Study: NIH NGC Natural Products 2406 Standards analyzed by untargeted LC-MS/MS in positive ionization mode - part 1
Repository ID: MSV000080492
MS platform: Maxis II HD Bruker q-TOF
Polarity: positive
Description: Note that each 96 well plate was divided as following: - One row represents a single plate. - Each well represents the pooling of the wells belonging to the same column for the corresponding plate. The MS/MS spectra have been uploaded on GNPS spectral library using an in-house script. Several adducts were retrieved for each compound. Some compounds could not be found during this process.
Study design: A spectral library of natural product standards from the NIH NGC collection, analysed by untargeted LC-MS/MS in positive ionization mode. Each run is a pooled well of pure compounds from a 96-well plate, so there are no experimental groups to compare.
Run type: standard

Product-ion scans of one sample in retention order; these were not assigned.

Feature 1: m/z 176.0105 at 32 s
76.9984 10
79.0232 9
86.9928 16
95.0093 100
95.0988 7
95.9933 10
97.0078 9
104.0147 88
107.9943 9
109.1039 13
109.9882 15
116.0058 27
118.0018 8
120.9634 4
120.9899 4
125.0126 24
146.0068 15
156.9888 8

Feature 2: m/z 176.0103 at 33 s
76.9979 6
81.9927 5
86.0033 34
86.9648 9
86.9934 31
95.0113 100
95.1145 9
102.9511 4
104.0145 50
112.8445 8
116.0054 33
118.9893 4
125.0136 28
134.9787 4
137.0033 6
145.9884 7
152.9826 5

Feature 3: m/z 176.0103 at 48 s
76.9925 15
86.0034 53
86.9921 13
87.9289 7
95.0095 100
96.9976 14
104.0139 91
104.9900 4
116.0060 40
125.0113 39
145.9711 13

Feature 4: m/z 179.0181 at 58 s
97.0103 4
101.0029 100
140.0087 18
142.9731 14
159.0092 16

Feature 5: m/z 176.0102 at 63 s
76.9951 4
86.0050 15
95.0084 100
95.9777 6
96.0005 10
97.0024 8
97.9554 7
97.9801 5
104.0125 83
104.1215 4
106.9996 17
116.0050 37
116.0501 6
125.0074 13
138.9766 8
145.9962 7
152.9895 3

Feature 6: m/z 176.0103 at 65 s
77.9868 9
86.0016 31
94.9798 5
95.0082 100
96.0101 6
100.9797 9
104.0137 43
107.0004 16
116.0046 52
117.0013 10
125.0089 8
146.0090 20

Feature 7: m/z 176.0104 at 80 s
86.0038 15
86.9931 5
87.9924 4
95.0094 100
96.0005 10
104.0143 38

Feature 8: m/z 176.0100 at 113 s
86.0040 27
86.9920 15
87.9294 3
87.9832 4
87.9979 4
95.0087 100
96.0021 10
104.0131 45
107.0201 4
108.9939 4
116.0088 22
116.1563 3
116.9987 5
118.9858 4
125.0093 4
146.0134 11

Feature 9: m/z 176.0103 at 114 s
72.9937 6
76.9985 4
77.0914 6
86.0022 23
86.9915 19
95.0089 100
95.9982 24
98.9814 7
104.0148 72
105.0018 3
107.0005 5
108.9987 5
109.9890 5
113.0223 7
116.0055 54
120.9575 4
125.0113 21
146.0012 4

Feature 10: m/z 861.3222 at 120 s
139.0040 5
165.0181 7
217.0871 4
217.1222 9
243.1399 4
271.1331 5
315.0865 7
327.0875 6
339.0859 6
381.1344 60
382.1386 10
399.1459 5
517.1878 11
535.2009 17
536.1993 4
553.2117 100
554.2126 31
555.2162 7

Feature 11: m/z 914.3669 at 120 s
85.0279 11
129.0543 14
147.0664 8
153.0188 11
163.0391 7
181.0873 17
283.1566 25
289.0716 100
290.0779 19
381.1310 5
417.1170 5
435.1318 21
436.1347 4
451.1269 13
553.2099 11
554.2197 6
597.1852 15
598.1889 6

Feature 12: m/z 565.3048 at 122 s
121.0644 7
123.0817 5
135.0801 6
151.0758 16
153.0927 9
165.0925 4
179.0719 12
181.0870 100
182.0907 8
265.1437 8
267.1594 5
281.1393 16
283.1559 79
284.1574 6
469.2631 3
547.3000 7

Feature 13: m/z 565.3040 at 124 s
107.0860 7
135.0851 7
151.0774 19
152.0862 5
153.0943 9
165.1029 5
179.0735 7
181.0864 100
182.0912 6
235.1443 8
265.1446 8
267.1660 7
281.1415 12
282.1411 7
283.1560 53
284.1632 11
286.1507 6
313.0738 8

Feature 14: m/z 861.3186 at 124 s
165.0186 12
177.0926 8
181.0880 10
203.1066 6
217.1319 10
243.1378 8
283.1600 5
315.0906 6
327.0872 13
381.1351 81
382.1359 12
399.1432 6
517.1942 9
535.2020 25
536.2035 6
553.2132 100
554.2135 25
697.2676 5

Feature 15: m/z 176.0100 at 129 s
76.9995 6
86.0040 37
92.0264 5
95.0093 100
95.9967 16
97.9935 4
102.9520 5
104.0129 35
106.9990 7
109.9903 4
115.9869 4
116.0048 25
116.9953 5
117.9983 4
125.0109 8
126.0033 9
146.0072 5
158.9796 5

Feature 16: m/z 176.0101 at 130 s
77.9891 5
86.0035 31
86.9912 12
94.9884 11
95.0086 100
96.0122 11
103.9888 5
104.0135 64
113.0159 7
116.0053 54
125.0118 11
155.0137 4

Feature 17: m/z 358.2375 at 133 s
79.0197 13
84.0784 100
85.0874 13
86.0951 25
119.0523 11
121.0678 16
126.0925 52
129.1025 13
143.1109 11
161.0967 9
179.0714 12
182.9695 8
191.9401 8
192.1092 12
203.1417 94
244.1421 8
335.0786 7
343.0004 6

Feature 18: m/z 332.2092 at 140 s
81.0710 4
109.0639 11
121.0656 10
123.0825 9
135.0798 9
138.0682 9
151.0744 32
152.0787 3
153.0913 11
181.0859 100
182.0905 6
216.0784 5
283.1551 59
284.1598 9

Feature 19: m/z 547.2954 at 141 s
179.0696 30
267.0975 23
269.1171 33
281.1188 59
282.1233 31
283.1371 58
312.1357 28
313.1453 40
325.1435 37
326.1520 24
348.1773 25
366.1853 31
379.1898 19
397.2032 65
411.2222 21
465.2657 100
466.2707 26
483.2806 65

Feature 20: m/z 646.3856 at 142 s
137.0589 4
151.0737 11
153.0911 8
154.0993 4
163.0782 4
181.0860 92
182.0870 3
281.1339 3
283.1541 100
284.1569 11

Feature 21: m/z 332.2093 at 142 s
79.0545 9
88.9919 17
93.0714 15
95.0858 18
107.0860 9
109.0676 24
121.0638 17
122.0707 10
123.0809 18
138.0704 10
151.0758 39
152.9875 13
153.0907 24
167.0446 10
181.0878 100
182.0882 18
207.0793 9
283.1548 72

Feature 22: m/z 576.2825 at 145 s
119.0489 12
137.0607 100
138.0553 15
147.0426 13
166.0335 12
181.0838 39
283.1614 19
311.1285 16
321.0340 31
349.0238 13
350.0256 28
363.1579 13
377.0158 17
395.0333 28
437.0259 33
438.0167 17
455.0245 22
498.0381 18

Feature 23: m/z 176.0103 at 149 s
76.9841 6
86.0046 44
86.0368 6
86.9930 27
87.9971 8
95.0089 100
96.0024 20
98.0103 14
104.0160 68
107.0004 7
107.0192 5
107.9931 7
116.0044 39
126.8397 5
136.9574 7
146.0075 7
160.0778 5

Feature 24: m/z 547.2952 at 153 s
179.0689 22
281.1187 42
282.1254 33
283.1326 20
296.1402 25
297.1153 15
298.1184 19
312.1377 19
313.1415 27
325.1432 17
379.1971 33
380.1985 18
397.2023 46
398.2072 19
465.2660 100
466.2726 17
483.2756 58
501.2927 15

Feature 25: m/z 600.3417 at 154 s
121.0637 7
151.0757 18
153.0905 6
165.0915 7
179.0712 20
181.0863 100
182.0880 5
267.1604 8
281.1382 36
282.1446 5
283.1557 77
284.1609 7
397.2028 6
451.2482 24
469.2603 34
470.2627 6
487.2752 19
488.2715 8

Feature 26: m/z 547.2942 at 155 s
179.0694 66
247.1353 48
253.1223 63
281.1196 63
282.1258 100
297.1150 58
298.1240 69
313.1449 55
325.1439 58
348.1736 50
349.1510 42
366.1804 39
397.2102 53
411.2182 65
465.2709 84
483.2730 56
501.2953 39
529.2839 39

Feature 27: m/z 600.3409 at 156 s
123.0809 13
135.0818 15
151.0745 12
153.0919 13
163.0736 8
165.0941 7
179.0681 9
181.0869 100
182.0909 7
281.1414 23
282.1359 11
283.1558 63
311.1369 7
397.2051 9
451.2472 11
452.2445 8
469.2653 19
487.2690 16

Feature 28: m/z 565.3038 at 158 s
121.0651 3
123.0804 4
135.0819 7
151.0745 17
153.0906 9
179.0731 4
181.0869 100
182.0915 8
265.1467 5
281.1413 4
283.1558 73
284.1595 10
547.2930 8

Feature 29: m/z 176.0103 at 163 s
71.9899 3
76.9966 4
77.9892 6
85.9278 5
86.0036 18
86.9978 16
95.0092 100
96.0023 21
97.0000 4
104.0144 47
116.0055 41
120.9614 4
125.0121 21
146.0068 9

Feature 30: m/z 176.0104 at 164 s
79.0220 4
86.0052 59
86.9916 6
87.9989 6
95.0096 100
95.0395 4
95.0901 4
95.1179 5
95.9973 19
104.0139 36
107.0032 7
108.9942 3
116.0065 21
117.0016 14
125.0110 14
126.0123 4
146.0059 5
147.0051 4

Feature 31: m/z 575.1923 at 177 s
117.0698 13
145.0645 17
158.0396 19
159.0459 10
173.0585 100
186.0300 33
187.0453 11
189.0570 73
201.0529 36
212.0488 38
217.0884 10
229.0456 20
231.1002 13
241.0477 10
259.0949 9
299.0873 97
300.0906 9
317.1004 24

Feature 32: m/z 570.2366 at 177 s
161.0620 10
187.0372 4
189.0549 9
190.0622 50
191.0654 5
229.0870 17
243.1016 8
244.0954 3
245.0813 87
246.0833 7
277.1082 100
278.1095 12

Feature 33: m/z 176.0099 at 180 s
76.9906 6
78.9882 5
86.0051 30
86.9993 7
95.0092 100
95.9979 14
97.0020 5
97.9947 5
100.9833 6
104.0139 69
107.0004 5
109.9863 5
116.0052 41
118.9927 6
119.9896 8
125.0129 17
137.9992 4
146.0090 5

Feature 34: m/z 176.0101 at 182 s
86.0039 23
86.9912 8
95.0093 100
95.9953 12
104.0137 40
105.0115 6
107.0035 5
107.9966 5
116.0067 34
117.0061 5
118.9920 8
125.0105 5
134.9759 3
137.9942 6
146.0061 12

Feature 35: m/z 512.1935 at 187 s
159.0457 8
160.0526 7
161.0595 39
187.0395 13
189.0543 67
190.0626 100
191.0680 7
219.0696 9
229.0880 47
230.0901 5
235.0621 5
245.0833 72
246.0876 10
259.0957 5
260.1045 11
261.1083 6
449.1703 11
495.1693 21

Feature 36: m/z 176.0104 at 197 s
76.9973 11
86.0025 35
86.1136 5
86.9933 16
95.0087 100
95.9989 32
97.0018 16
97.9975 5
99.0041 5
104.0141 62
105.0162 7
107.9975 6
109.9859 7
113.1086 7
116.0061 37
125.0121 13
137.0051 7
146.0079 21

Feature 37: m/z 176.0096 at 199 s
76.9972 8
86.0030 28
86.9893 14
87.9957 4
94.9680 4
95.0086 100
96.0002 13
104.0133 45
104.9760 6
106.9991 4
116.0052 43
125.0130 19
146.0046 15

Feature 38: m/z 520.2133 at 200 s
84.0442 18
113.0363 15
140.0022 49
158.0129 100
176.0230 97
177.0279 10
191.0179 10
194.0318 30
200.0219 38
218.0351 78
320.2650 15
335.1641 12
340.6560 14
377.1846 10
382.1752 38
442.2034 31
476.2912 17
477.3078 9

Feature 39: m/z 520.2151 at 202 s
96.0454 36
97.1010 15
138.0547 15
140.0010 44
150.9705 15
156.0618 18
158.0146 98
176.0227 100
194.0409 21
200.0233 81
211.0009 17
218.0316 71
222.0791 29
352.1093 37
386.1862 13
390.3000 16
443.2057 16
476.3018 32

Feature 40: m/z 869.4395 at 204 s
135.0145 3
204.0932 2
226.0679 2
244.0802 15
245.0780 2
353.1113 1
490.3107 2
518.2665 2
518.3077 4
519.3127 2
536.3203 13
537.3245 5
648.2863 2
648.3447 22
649.3524 8
665.3223 1
757.4206 6
869.4389 100

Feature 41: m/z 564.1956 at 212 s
91.0542 19
105.0700 25
133.0654 5
141.0526 3
169.0522 5
273.1139 66
274.1201 15
311.0616 17
312.0603 3
329.0715 100
330.0760 25
331.0799 5
347.0814 37
348.0859 8
547.2022 7

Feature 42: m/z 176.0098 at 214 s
76.9957 5
86.0014 14
86.9947 8
95.0090 100
95.0421 6
95.9986 14
97.0034 8
104.0150 21
107.9906 8
108.0112 7
116.0065 30
117.0027 9
118.0014 6
118.9929 5
120.0031 3
125.0120 24
137.0048 5
146.0089 15

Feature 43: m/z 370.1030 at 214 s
79.0221 18
91.0592 26
105.0684 11
152.9984 12
204.0439 7
223.0374 10
255.1042 11
258.0209 9
273.1087 22
286.0505 9
293.0557 12
302.0536 8
311.0771 18
328.9759 6
329.0715 100
330.0815 29
347.0822 26
348.0863 25

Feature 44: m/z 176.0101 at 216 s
76.9979 15
77.9854 6
86.0024 77
95.0081 88
96.0059 10
102.9505 15
104.0135 92
107.0015 9
108.0100 10
109.9871 8
116.0051 100
118.9957 15
119.0831 13
120.9640 8
125.0136 65
126.0180 9
137.0012 9
146.0102 37

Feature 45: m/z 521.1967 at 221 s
184.0723 6
267.1000 28
268.1033 3
277.0847 100
278.0871 13
285.1105 6

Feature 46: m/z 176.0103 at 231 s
77.9871 13
86.0059 21
87.9975 9
95.0097 100
95.9977 61
97.0156 5
97.9929 9
104.0152 43
105.0154 11
109.0205 9
116.0051 47
125.0104 37
146.0084 45

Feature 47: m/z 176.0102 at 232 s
73.9807 15
76.9999 20
79.0240 10
85.9989 19
86.9947 14
94.9795 16
95.0095 100
96.9291 13
96.9890 17
97.0050 17
104.0164 83
113.0182 11
116.0045 49
118.9495 11
120.9631 12
125.0089 22
126.9991 17
146.0087 14

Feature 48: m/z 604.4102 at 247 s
103.0384 82
107.0840 10
121.0651 25
131.0753 15
147.0837 10
165.0813 16
175.0945 16
179.1064 10
191.0916 17
235.0614 18
235.1222 32
237.1358 15
247.2090 25
291.2344 66
298.0681 10
335.2674 15
461.2502 21
604.4142 100

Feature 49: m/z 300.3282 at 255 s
82.0807 10
91.0515 8
107.0888 9
121.0305 23
123.1167 5
134.9391 6
149.1316 29
152.9563 6
163.1446 7
198.9526 8
205.1970 44
222.9109 7
223.0761 30
223.9116 5
224.0788 11
300.3309 100

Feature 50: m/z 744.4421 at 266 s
72.0799 19
144.1013 82
158.0797 18
158.1166 18
172.0966 37
172.1328 64
200.1281 28
272.1479 25
329.2074 42
343.2222 42
357.2036 31
371.2168 16
500.2968 19
528.2995 20
699.4199 100
700.4180 35
727.4151 54
728.4110 16

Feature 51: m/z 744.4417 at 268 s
112.1129 14
144.1001 100
154.1240 32
158.1146 15
172.0958 29
172.1318 37
186.1102 17
200.1275 14
258.1228 17
272.1518 21
329.2031 22
343.2216 28
344.2050 17
528.3295 18
699.4220 49
700.4119 19
727.4186 14
728.4233 24

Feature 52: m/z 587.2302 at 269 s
121.0637 100
122.0666 13
122.9644 7
129.0700 8
133.0636 7
139.0440 8
153.0562 11
154.0556 7
155.0838 6
166.0830 5
181.0471 12
203.1048 17
209.0954 9
267.0996 49
285.1133 29
315.1212 38
391.3170 8
553.4666 9

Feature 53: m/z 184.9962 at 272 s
70.9541 7
78.0053 7
122.9368 8
123.9467 9
136.9172 6
137.9254 22
148.9273 9
153.9588 100
154.9282 15
155.9526 12
156.9194 9
156.9453 8
162.9525 8
166.9353 8
168.9349 8
169.9128 9

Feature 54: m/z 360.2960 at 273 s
79.0202 100
80.0257 3
81.0033 3
81.0701 8
85.0994 3
97.0999 4
111.1159 6
121.0972 6
123.1142 5
128.1063 3
135.1225 6
164.1443 4
181.1560 5
184.1713 3
226.2214 4
265.2468 11
282.2773 38
283.2812 5

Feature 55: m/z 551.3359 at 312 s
146.9526 4
173.0337 5
229.1039 5
249.0653 54
250.0737 10
251.0504 5
305.1298 53
306.1313 6
332.3595 4
361.1935 100
362.1937 16
363.2009 4
417.2567 49
418.2585 11
473.3175 74
474.3192 13

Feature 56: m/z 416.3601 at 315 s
79.0208 100
80.0208 9
91.0540 4
107.0887 4
108.0891 7
111.0793 7
112.1221 4
114.0892 8
121.0997 15
123.1191 3
125.0984 5
142.1214 4
149.1271 4
303.3054 18
321.3154 26
322.3251 5
338.3434 64
339.3458 12

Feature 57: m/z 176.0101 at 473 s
76.9990 4
77.9885 5
86.0023 21
86.9941 10
95.0086 100
95.9989 14
97.0039 4
104.0138 42
106.9998 5
109.9876 5
116.0053 28
125.0092 10
146.0072 11

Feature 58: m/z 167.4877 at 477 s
78.0166 8
85.9664 11
88.9643 10
92.9948 29
100.0014 100
100.9935 14
101.9996 98
108.0180 38
109.0087 19
111.0039 47
120.9807 10
124.9962 13
134.9197 7
137.9292 7
138.0204 21
139.9917 9
151.9969 7
160.9415 7

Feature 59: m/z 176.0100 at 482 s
77.9907 4
86.0026 17
86.1097 3
86.9933 10
95.0091 100
95.9985 12
104.0144 42
116.0050 22
125.0101 8

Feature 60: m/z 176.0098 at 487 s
70.9482 5
74.9769 5
76.9964 18
86.0030 65
86.9897 8
88.0030 10
94.9793 8
95.0093 100
96.0096 14
100.9821 4
104.0141 53
107.0197 5
107.9938 6
111.8954 4
116.0065 35
125.0124 15
126.0078 5
137.0037 5

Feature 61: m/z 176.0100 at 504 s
77.9787 8
86.0037 28
95.0097 100
95.9987 29
97.9968 6
98.9820 9
99.0124 9
104.0140 40
106.0128 10
106.9967 12
116.0057 41
117.0059 6
124.9272 4
125.0100 6
146.0069 22
